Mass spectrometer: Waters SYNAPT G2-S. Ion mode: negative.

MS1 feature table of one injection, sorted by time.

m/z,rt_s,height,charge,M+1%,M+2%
137.097,302,3.8e2,-,-,-
695.183,302,3.3e2,-,-,-
443.193,302,2.8e2,-,-,-
260.097,303,3.1e3,1,11,-
215.108,303,1.9e3,1,14,-
379.048,303,7.7e2,-,-,-
292.997,303,6.5e2,-,-,-
457.079,303,4.6e2,1,39,-
432.228,303,3.2e2,-,-,-
335.023,304,2.5e3,-,-,-
227.108,304,8.7e2,-,-,-
254.857,304,7.4e2,-,-,-
245.119,304,5.5e2,-,-,-
238.892,304,4.2e2,-,-,-
425.145,304,3.2e2,-,-,-
463.129,304,3.2e2,-,-,-
374.139,304,3.0e2,-,-,-
284.151,305,2.2e3,1,20,-
456.159,305,1.7e3,1,22,-
284.065,305,7.8e2,-,-,-
409.150,305,5.6e2,1,34,-
507.120,305,4.4e2,-,-,-
407.193,305,4.3e2,-,-,-
286.168,305,4.3e2,-,-,-
359.172,305,4.1e2,-,-,-
285.135,305,3.4e2,-,-,-
510.048,305,3.0e2,-,-,-
421.116,306,3.7e2,-,-,-
288.182,307,1.3e3,-,-,-
387.113,307,8.4e2,-,-,-
352.825,307,4.5e2,-,-,-
197.082,307,4.5e2,-,-,-
373.096,307,3.0e2,-,-,-
211.043,308,2.0e3,1,22,-
364.022,308,1.9e3,-,-,-
180.912,308,1.4e3,-,-,-
347.208,308,7.1e2,-,-,-
521.134,308,4.3e2,-,-,-
427.202,308,3.5e2,-,-,-
273.170,308,3.3e2,-,-,-
266.140,310,3.6e3,1,16,-
247.839,310,7.6e2,-,-,-
130.966,310,5.2e2,-,-,-
196.885,310,4.2e2,-,-,-
439.161,310,3.6e2,-,-,-
188.987,310,3.5e2,-,-,-
225.114,310,3.4e2,-,-,-
629.269,310,3.3e2,-,-,-
543.043,310,2.9e2,-,-,-
425.183,310,2.8e2,-,-,-
283.061,311,3.6e3,-,-,-
381.102,311,9.7e2,-,-,-
553.194,311,7.7e2,-,-,-
787.271,311,6.5e2,-,-,-
270.829,311,4.4e2,-,-,-
261.009,311,3.1e2,-,-,-
379.144,312,1.8e3,1,23,16
279.081,312,5.5e2,-,-,-
278.880,312,5.2e2,-,-,-
477.143,312,3.3e2,-,-,-
136.922,312,3.1e2,-,-,-
203.129,313,4.1e3,1,12,-
199.097,313,1.7e3,1,11,-
448.220,313,1.6e3,-,-,-
361.187,313,1.6e3,1,12,-
503.123,313,1.3e3,1,30,-
240.124,313,1.3e3,-,-,-
225.057,313,3.7e2,-,-,-
526.044,313,3.7e2,-,-,-
323.079,313,3.3e2,-,-,-
452.197,314,3.0e3,1,17,-
268.038,314,1.5e3,-,-,-
451.160,314,8.4e2,1,21,-
193.035,314,7.3e2,-,-,-
581.149,314,5.4e2,-,-,-
486.182,314,4.4e2,-,-,-
550.163,314,4.4e2,-,-,-
243.160,314,3.4e2,-,-,-
481.139,314,3.4e2,-,-,-
145.931,314,3.4e2,-,-,-
483.179,315,3.2e3,1,32,-
509.041,315,1.3e3,-,-,-
443.196,315,7.7e2,-,-,-
292.004,315,7.3e2,-,-,-
196.098,315,5.1e2,-,-,-
200.129,315,5.0e2,-,-,-
440.171,315,4.3e2,-,-,-
241.882,315,2.9e2,-,-,-
209.060,315,2.9e2,-,-,-
391.198,316,1.0e3,1,20,-
265.145,316,9.7e2,-,-,-
320.155,316,5.5e2,-,-,-
316.049,316,3.8e2,-,-,-
395.175,316,3.3e2,-,-,-
271.166,316,3.1e2,-,-,-
475.089,317,8.4e2,-,-,-
443.191,317,8.0e2,-,-,-
475.127,317,4.0e2,-,-,-
358.842,317,3.1e2,-,-,-
399.166,317,2.9e2,-,-,-
284.151,318,4.8e3,1,16,-
355.141,318,1.9e3,-,-,-
174.956,318,9.1e2,-,-,-
334.133,318,7.6e2,-,-,-
232.875,318,7.0e2,-,-,-
232.995,318,4.8e2,-,-,-
404.099,318,3.8e2,-,-,-
270.135,319,1.1e3,-,-,-
373.187,319,6.4e2,-,-,-
435.227,319,5.8e2,-,-,-
186.929,319,4.7e2,-,-,-
152.917,319,4.3e2,-,-,-
270.049,319,3.5e2,-,-,-
276.848,319,3.1e2,-,-,-
473.147,320,4.4e3,-,-,-
256.156,320,1.8e3,-,-,-
571.115,320,6.5e2,-,-,-
262.111,320,4.4e2,-,-,-
527.048,320,3.3e2,-,-,-
495.128,320,3.1e2,-,-,-
219.845,320,3.0e2,-,-,-
282.135,322,1.1e3,-,-,-
339.110,322,9.3e2,-,-,-
383.045,322,8.6e2,-,-,-
397.061,322,5.2e2,-,-,-
260.873,322,4.7e2,-,-,-
263.130,323,9.9e2,-,-,-
459.225,323,5.0e2,-,-,-
381.230,323,3.1e2,-,-,-
473.073,324,2.5e3,1,17,-
266.140,324,1.6e3,1,22,-
306.063,324,1.5e3,-,-,-
297.040,324,1.0e3,-,-,-
259.099,324,5.4e2,-,-,-
593.023,324,3.6e2,-,-,-
273.077,325,3.0e3,1,13,-
364.998,325,2.7e3,1,20,11
433.115,325,2.4e3,1,24,-
547.079,325,1.9e3,1,22,-
471.093,325,1.1e3,-,-,-
569.060,325,1.0e3,-,-,-
254.101,325,7.4e2,-,-,-
431.231,325,7.1e2,-,-,-
286.041,325,5.6e2,-,-,-
323.078,325,5.5e2,-,-,-
142.123,325,5.1e2,-,-,-
316.072,325,4.8e2,-,-,-
157.123,325,4.2e2,-,-,-
432.228,325,3.9e2,-,-,-
188.985,325,3.4e2,-,-,-
531.082,325,3.4e2,-,-,-
395.215,325,3.3e2,-,-,-
271.116,325,2.9e2,-,-,-
248.900,326,6.1e2,-,-,-
196.098,326,4.2e2,-,-,-
299.057,327,2.5e3,1,23,-
191.144,327,7.2e2,-,-,-
323.197,327,4.1e2,-,-,-
223.042,327,3.9e2,-,-,-
447.133,327,3.4e2,-,-,-
171.103,327,2.8e2,-,-,-
439.162,328,4.4e3,1,22,8
267.124,328,8.1e2,-,-,-
351.006,328,7.6e2,-,-,-
285.171,328,7.2e2,-,-,-
224.048,328,6.0e2,-,-,-
225.056,328,5.3e2,-,-,-
461.144,328,5.1e2,-,-,-
229.018,328,4.7e2,-,-,-
366.993,328,2.8e2,-,-,-
473.147,329,3.9e3,1,27,-
335.015,329,3.0e3,1,14,-
201.113,329,2.4e3,-,-,-
319.047,329,2.3e3,-,-,-
341.030,329,1.4e3,-,-,-
283.050,329,1.3e3,-,-,-
237.053,329,7.8e2,-,-,-
211.098,329,6.5e2,-,-,-
349.978,329,6.3e2,-,-,-
356.996,329,5.9e2,-,-,-
223.040,329,5.6e2,-,-,-
299.023,329,5.4e2,-,-,-
195.045,329,5.1e2,-,-,-
289.068,329,4.4e2,-,-,-
360.113,329,4.2e2,-,-,-
454.964,329,4.0e2,-,-,-
445.206,329,3.0e2,-,-,-
350.981,329,2.9e2,-,-,-
175.025,330,9.4e2,-,-,-
113.024,330,8.4e2,-,-,-
280.119,330,7.9e2,-,-,-
137.097,330,7.2e2,-,-,-
491.030,330,5.2e2,-,-,-
369.119,330,4.4e2,-,-,-
513.077,330,3.4e2,-,-,-
410.129,331,3.6e3,1,27,-
527.084,331,1.2e3,-,-,-
423.171,331,4.2e2,-,-,-
215.128,331,3.3e2,-,-,-
283.024,331,3.1e2,-,-,-
